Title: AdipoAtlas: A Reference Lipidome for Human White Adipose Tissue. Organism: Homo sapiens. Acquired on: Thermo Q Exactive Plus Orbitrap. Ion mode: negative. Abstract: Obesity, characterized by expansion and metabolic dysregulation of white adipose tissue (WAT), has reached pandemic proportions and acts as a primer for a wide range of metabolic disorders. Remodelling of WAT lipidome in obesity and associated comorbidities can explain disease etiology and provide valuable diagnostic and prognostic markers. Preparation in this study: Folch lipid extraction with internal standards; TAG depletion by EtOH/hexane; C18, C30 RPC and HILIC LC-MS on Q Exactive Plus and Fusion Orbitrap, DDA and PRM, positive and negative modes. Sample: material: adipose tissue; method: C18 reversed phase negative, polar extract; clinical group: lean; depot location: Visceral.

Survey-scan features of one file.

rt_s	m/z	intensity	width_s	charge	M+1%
1224	896.644	6.8e4	11	-	-
1227	967.634	2.9e5	19	-	-
1227	860.638	7.9e4	17	1	55
1227	969.640	4.8e4	20	-	-
1227	1035.621	1.3e5	21	1	50
1227	704.619	9.7e4	10	1	55
1227	640.588	4.2e4	10	1	49
1227	897.647	4.1e4	10	1	28
1227	1104.611	3.4e4	20	-	-
1228	134.865	9.0e5	6	-	-
1228	115.021	7.6e4	56	-	-
1229	957.605	3.8e4	20	-	-
1230	316.948	7.2e5	9	-	-
1231	160.976	1.4e5	24	-	-
1231	239.059	4.5e4	8	-	-
1231	834.623	4.1e4	16	-	-
1231	1103.608	7.0e4	19	-	-
1231	1092.768	4.7e4	20	-	-
1232	1171.596	3.6e4	18	-	-
1234	316.948	9.2e5	4	-	-
1236	652.588	2.7e5	11	1	42
1236	678.631	2.6e5	10	1	19
1236	744.555	8.7e4	10	1	52
1236	642.559	4.6e4	11	-	-
1236	669.596	3.9e4	10	-	-
1237	134.866	4.2e5	3	-	-
1237	720.632	4.0e4	10	-	-
1238	160.976	1.6e5	3	-	-
1238	677.628	1.0e6	10	-	-
1239	666.596	2.6e5	11	-	-
1239	693.614	8.5e4	11	-	-
1239	668.593	7.6e4	10	-	-
1239	962.721	4.7e4	10	1	72
1240	160.976	1.4e5	3	-	-
1240	670.571	4.0e4	10	-	-
1240	112.988	3.8e4	2	-	-
1241	134.865	1.1e6	5	-	-
1242	678.604	7.3e5	10	1	40
1242	668.575	1.4e5	10	1	52
1242	695.594	4.2e4	11	1	38
1243	180.973	6.3e5	25	-	-
1243	160.976	1.6e5	3	-	-
1244	871.690	1.4e5	34	1	54
1244	711.558	9.4e4	8	1	30
1245	372.901	4.7e4	136	-	-
1247	624.593	1.1e5	9	1	43
1247	694.617	4.6e4	16	1	51
1250	640.580	4.5e5	10	1	39
1250	160.976	1.6e5	13	-	-
1250	667.599	1.6e5	20	1	41
1250	134.865	1.2e6	9	-	-
1251	833.676	1.6e5	14	-	-
1252	1180.793	4.9e4	10	1	74
1254	682.591	5.4e5	11	-	-
1254	842.672	1.7e5	10	1	56
1254	684.586	1.6e5	9	1	51
1254	834.679	9.2e4	15	-	-
1254	718.616	5.6e4	10	1	53
1254	910.660	3.8e4	12	1	65
1254	901.663	3.5e4	12	-	-
1254	756.591	7.2e4	12	1	61
1256	709.610	1.7e5	11	-	-
1256	760.607	7.1e4	9	-	-
1257	646.611	4.3e4	8	-	-
1257	1185.611	4.0e4	12	1	51
1257	913.662	3.8e5	16	1	51
1257	981.649	1.8e5	16	1	50
1257	710.613	8.5e4	10	-	-
1257	1117.624	5.8e4	15	1	63
1258	1049.637	8.8e4	20	1	65
1258	1107.788	6.3e4	15	1	42
1258	835.646	3.6e4	16	1	76
1258	785.651	4.0e4	15	-	-
1259	1106.784	1.0e5	12	-	-
1260	160.976	1.6e5	6	-	-
1261	176.952	4.0e4	16	-	-
1262	239.059	3.8e4	9	-	-
1264	158.978	1.1e6	41	-	-
1264	1018.740	1.2e5	12	-	-
1264	1047.759	3.6e4	21	-	-
1264	216.937	4.4e4	44	-	-
1266	134.865	1.2e6	16	-	-
1267	657.579	2.0e5	10	1	14
1267	690.640	8.0e4	11	1	55
1267	1019.744	7.2e4	10	-	-
1267	947.730	3.6e4	8	-	-
1267	1086.728	3.5e4	11	-	-
1268	160.976	1.6e5	8	-	-
1269	656.575	4.6e5	10	-	-
1269	683.594	3.2e5	11	1	22
1269	728.560	1.1e5	8	1	43
1269	724.872	7.0e4	18	-	-
1269	946.727	4.4e4	10	-	-
1269	734.591	4.3e4	11	-	-
1269	712.838	3.5e4	9	-	-
1269	658.571	1.4e5	10	1	43
1269	709.610	1.3e5	12	1	45
1269	191.946	5.1e4	49	-	-
1269	760.607	4.5e4	10	-	-
1269	580.865	3.8e4	17	-	-
1271	682.591	3.8e5	11	-	-
1271	684.586	1.0e5	10	-	-
1271	508.876	6.7e4	45	-	-
1271	707.639	5.3e4	9	-	-
1271	526.866	5.0e4	25	-	-
1271	718.616	4.4e4	8	1	55
1271	364.877	3.4e4	12	-	-
1272	452.862	3.5e4	20	-	-
1272	786.842	4.2e4	20	-	-
1273	634.890	4.1e4	23	-	-
1273	640.838	4.3e4	19	-	-
1273	672.859	3.4e4	16	-	-
1274	160.976	1.7e5	3	-	-
1274	708.826	3.8e4	8	-	-
1275	578.868	1.3e5	19	-	-
1275	718.855	7.7e4	22	-	-
1275	589.901	4.4e4	20	1	42
1275	646.856	7.3e4	24	-	-
1275	572.851	7.1e4	21	-	-
1275	886.710	5.1e4	18	1	31
1275	792.859	4.9e4	13	-	-
1275	298.887	4.7e4	17	-	-
1275	714.843	4.4e4	18	-	-
1276	655.599	5.7e4	9	-	-
1277	694.636	5.6e4	9	1	57
1277	681.614	4.8e4	8	1	37
1277	656.593	4.1e4	8	-	-
1278	160.976	1.7e5	7	-	-
1278	885.706	8.8e4	18	-	-
1279	664.625	7.6e5	10	1	42
1279	654.596	1.2e5	10	-	-
1279	846.659	7.0e4	11	1	61
1282	856.688	2.8e5	11	1	54
1283	134.865	9.8e5	9	-	-
1283	707.639	4.3e4	12	-	-
1284	924.675	6.0e4	10	-	-
1284	706.635	8.1e4	12	-	-
1284	256.955	7.2e4	377	-	-
1285	158.978	1.1e6	20	-	-
1286	135.010	7.3e4	234	-	-
1286	927.678	5.0e5	19	1	57
1286	995.665	2.5e5	19	1	62
1286	1063.653	1.2e5	22	1	69
1286	849.662	5.7e4	20	1	54
1288	105.017	1.1e5	235	-	-
1288	929.685	8.7e4	16	1	28
1288	668.620	5.8e4	9	1	54
1288	1199.627	5.1e4	21	1	48
1288	917.649	4.8e4	17	-	-
1288	1132.643	4.7e4	19	-	-
1288	997.672	4.5e4	20	-	-
1288	1120.800	3.5e4	15	1	76
1289	799.666	4.0e4	16	-	-
1291	1131.640	7.3e4	26	-	-
1291	712.646	3.5e4	10	1	51
1293	160.976	1.6e5	12	-	-
1293	1062.778	3.4e4	23	-	-
1293	704.656	4.6e4	10	1	57
1294	134.865	1.1e6	5	-	-
1295	160.976	1.6e5	2	-	-
1295	112.987	5.7e4	20	-	-
1295	680.619	8.6e5	10	1	46
1295	670.591	1.9e5	10	1	45
1295	970.756	8.7e4	19	1	67
1295	697.610	6.5e4	11	1	50
1297	672.587	5.6e4	10	-	-
1297	707.638	4.3e4	12	-	-
1299	139.007	2.7e5	99	-	-
1299	176.960	6.1e4	234	-	-
1299	1061.774	4.1e4	22	-	-
1300	134.865	1.2e6	12	-	-
1302	228.963	8.1e4	77	-	-
1302	158.978	1.2e6	27	-	-
1306	668.611	2.5e5	8	1	49
1306	160.976	1.8e5	12	-	-
1306	652.625	1.2e5	8	1	36
1306	695.630	1.0e5	8	1	49
1306	692.656	9.9e4	10	1	54
1307	139.007	2.6e5	7	-	-
1309	216.937	5.8e4	37	-	-
1310	136.862	2.3e5	259	-	-
1312	134.865	1.2e6	6	-	-
1312	160.976	1.7e5	27	-	-
1312	492.898	4.6e4	64	-	-
1313	720.651	4.7e4	10	1	47
1313	136.872	3.5e4	47	-	-
1314	138.860	1.4e5	185	-	-
1315	440.889	7.6e4	72	-	-
1315	873.706	6.4e4	22	1	62
1316	1075.790	7.5e4	12	1	68
1316	174.952	3.9e4	10	-	-
1317	862.710	3.9e4	10	-	-
1317	134.865	1.2e6	6	-	-
1317	666.640	7.3e4	8	-	-
1320	684.606	4.4e5	9	1	46
1320	711.625	1.7e5	10	1	49
1320	861.703	4.7e4	8	-	-
1320	667.644	4.0e4	9	-	-
1320	720.632	4.0e4	9	-	-
1321	984.771	1.1e5	20	1	72
1321	762.622	4.2e4	9	1	45
1323	808.612	3.8e4	8	1	53
1324	424.911	4.9e4	88	-	-
1324	695.638	6.6e5	10	1	25
1324	436.877	1.1e5	120	-	-
1324	515.896	5.2e4	82	-	-
1324	530.867	4.6e4	65	-	-
1325	576.863	6.6e4	90	-	-
1325	368.889	1.4e5	123	-	-
1326	134.865	1.2e6	6	-	-
1327	692.656	3.9e4	9	1	56
1328	158.978	1.1e6	14	-	-
1329	666.842	3.7e4	99	-	-
1330	438.874	3.7e4	116	-	-
1330	370.886	4.5e4	117	-	-
1330	462.880	4.0e4	46	-	-
1332	265.875	6.2e4	174	-	-
1333	395.908	3.5e4	67	-	-
1334	311.934	3.8e4	160	-	-
1334	560.886	4.8e4	68	-	-
1334	394.892	3.7e4	98	-	-
1336	572.851	1.1e5	117	-	-
1336	574.848	3.9e4	52	-	-
1337	644.851	4.8e4	50	-	-
1337	157.872	4.2e4	102	-	-
1337	598.854	5.0e4	102	-	-
1339	506.861	4.2e4	93	-	-
1339	999.790	1.4e5	10	1	31
1339	988.757	5.5e4	9	1	60
1339	696.651	5.4e4	7	1	40
1339	1089.805	4.0e4	15	1	56
1340	134.865	1.2e6	4	-	-
1341	998.787	2.3e5	9	-	-
1341	680.656	5.8e4	9	1	38
1341	922.817	3.9e4	10	-	-
1344	786.843	7.7e4	103	-	-
1344	134.865	1.2e6	6	-	-
1344	776.638	6.8e4	10	-	-
1346	698.622	6.8e5	10	1	49
1346	725.641	2.7e5	11	1	51
1346	822.628	7.0e4	10	1	56
1346	734.647	4.9e4	10	-	-
1346	777.642	3.5e4	9	-	-
1347	390.892	1.1e5	129	-	-
1347	594.854	5.5e4	84	-	-
1348	526.866	8.0e4	119	-	-
1348	854.830	5.2e4	55	-	-
1348	160.935	4.9e4	93	-	-
1348	711.661	4.7e4	10	-	-
1348	134.865	1.2e6	6	-	-
1348	582.880	3.7e5	120	-	-
1348	650.868	2.0e5	116	-	-
1348	718.855	1.2e5	107	-	-
1348	263.877	1.0e5	174	-	-
1348	640.839	7.6e4	108	-	-
1348	605.888	5.3e4	47	-	-
1348	244.888	3.9e4	106	-	-
1348	712.838	3.6e4	34	-	-
1349	504.864	1.1e5	117	-	-
1350	312.875	3.8e4	96	-	-
1352	634.890	7.8e4	100	1	25
1352	134.865	1.1e6	2	-	-
1352	860.847	7.0e4	84	-	-
1352	380.863	3.6e4	89	-	-
1353	662.842	3.9e4	73	-	-
1354	228.963	9.2e4	151	-	-
1355	226.963	4.8e4	103	-	-
1356	708.826	5.3e4	46	-	-
1356	354.909	4.5e4	22	-	-
1357	116.928	7.3e4	188	-	-
1358	502.849	5.1e4	96	-	-
1358	638.824	3.8e4	68	-	-
1359	133.012	5.0e4	93	-	-
1359	820.740	3.9e4	9	-	-
1359	134.865	1.1e6	7	-	-
1361	216.937	5.8e4	37	-	-
1361	1012.803	7.8e4	10	-	-
1361	694.672	4.1e4	8	-	-
1362	158.978	1.1e6	18	-	-
1363	1013.806	4.9e4	12	1	41
1364	134.865	1.1e6	9	-	-
1365	104.021	5.6e4	142	-	-
1365	160.976	1.8e5	108	-	-
1366	1447.963	5.6e4	11	1	77
1367	604.871	1.2e5	136	-	-
1367	216.937	4.5e4	2	-	-
1369	134.865	1.1e6	7	-	-
1371	162.893	3.7e4	21	-	-
1371	158.975	6.5e5	18	-	-
1371	159.975	9.6e4	94	-	-
1371	594.842	4.8e4	91	-	-
1372	205.014	5.6e4	27	-	-
1372	181.976	4.5e4	56	-	-
1373	583.884	4.5e4	96	-	-
1374	716.839	3.8e4	49	-	-
1376	115.921	4.8e5	131	-	-
1376	100.933	3.3e5	89	-	-
1376	646.856	1.8e5	89	-	-
1376	146.966	9.5e4	66	-	-
1376	116.921	7.0e4	113	-	-
1376	648.853	6.0e4	78	-	-
1376	205.014	5.2e4	7	-	-
1376	434.862	4.5e4	107	-	-
1376	1027.822	3.8e4	10	-	-
1376	443.897	3.8e4	89	-	-
1376	556.874	3.7e4	88	-	-
1377	101.934	4.9e4	96	-	-
1377	323.909	4.2e4	102	-	-
1377	636.827	5.1e4	70	-	-
1377	1026.818	5.0e4	7	-	-
1378	526.855	5.9e4	81	-	-
1378	580.865	9.4e4	101	-	-
1379	568.840	6.6e4	94	-	-
1379	137.035	7.7e4	464	-	-
1380	134.865	1.1e6	8	-	-
1380	432.865	6.8e4	99	-	-
1380	216.937	5.7e4	5	-	-
1382	704.815	4.6e4	35	-	-
1383	570.837	5.0e4	67	-	-
1383	158.978	1.1e6	7	-	-
1385	172.929	3.8e4	82	-	-
1385	134.865	9.5e5	4	-	-
1385	714.843	1.1e5	95	1	16
1386	139.007	2.9e5	101	-	-
1386	782.831	7.2e4	84	-	-
1386	537.900	6.9e4	109	-	-
1386	740.846	4.8e4	115	-	-
1386	702.878	4.5e4	81	-	-
1387	724.872	2.2e5	88	-	-
1387	364.877	7.6e4	138	-	-
1387	578.869	2.9e5	132	-	-
1387	216.937	5.5e4	28	-	-
1389	100.933	2.9e5	4	-	-
1389	204.940	3.4e4	26	-	-
1390	134.865	9.9e5	9	-	-
1390	500.852	7.8e4	93	-	-
1391	158.978	1.1e6	34	-	-
1391	776.813	3.8e4	34	-	-
1391	579.872	3.7e4	61	-	-
1391	156.981	3.7e4	98	-	-
1392	100.933	2.8e5	53	-	-
1392	848.771	9.8e4	9	-	-
1392	522.914	4.8e4	80	-	-
1393	823.759	3.7e4	8	-	-
1394	850.818	4.9e4	88	-	-
1394	134.047	4.9e4	291	-	-
1395	512.878	1.2e5	101	-	-
1395	672.859	6.9e4	98	-	-
1395	849.774	6.3e4	8	-	-
1395	822.755	5.8e4	8	-	-
1396	165.979	2.3e5	352	-	-
1396	469.912	8.1e4	139	-	-
1396	928.834	3.5e4	45	-	-
1397	134.865	9.7e5	5	-	-
1397	138.987	4.6e4	142	-	-
1399	662.829	3.4e4	87	-	-
1400	134.865	9.0e5	6	-	-
1401	205.014	4.4e4	16	-	-
1404	181.976	3.8e4	17	-	-
1405	511.884	3.6e4	87	-	-
1406	134.865	8.6e5	12	-	-
1408	589.901	8.6e4	132	-	-
1408	181.976	3.8e4	2	-	-
1412	139.007	3.3e5	32	-	-
1412	1323.932	5.5e4	14	-	-
1414	1150.878	4.2e4	8	-	-
1415	205.014	3.7e4	3	-	-
1418	205.014	4.4e4	3	-	-
1419	1126.877	6.6e4	8	1	70
1419	1324.935	4.6e4	16	-	-
1420	158.978	1.1e6	5	-	-
1420	205.014	4.4e4	13	-	-
1420	181.976	3.4e4	9	-	-
1423	132.868	1.0e6	2	-	-
1423	248.956	3.9e4	3	-	-
1423	128.035	6.8e4	444	-	-
1428	1337.947	3.4e4	15	-	-
1431	181.976	3.7e4	7	-	-
1431	137.024	9.1e4	360	-	-
1432	115.920	3.3e5	53	-	-
1433	656.885	3.9e5	128	-	-
1435	181.976	3.6e4	6	-	-
1439	792.859	1.2e5	23	-	-
1439	590.902	3.6e4	121	-	-
1440	657.888	4.8e4	109	1	42
1440	928.834	3.4e4	13	-	-
1442	158.978	1.1e6	21	-	-
1444	762.599	3.7e4	31	-	-
1444	181.976	3.6e4	6	-	-
1445	205.014	4.2e4	7	-	-
1447	205.014	5.1e4	2	-	-
1448	160.976	1.8e5	5	-	-
1450	204.124	9.0e4	110	1	10
1450	1154.909	3.7e4	11	1	76
1450	160.976	1.9e5	2	-	-
1450	204.017	4.8e4	15	-	-
1451	205.014	5.9e4	5	-	-
1454	160.976	1.7e5	5	-	-
1455	228.963	8.1e4	8	-	-
1457	761.597	6.3e4	34	-	-
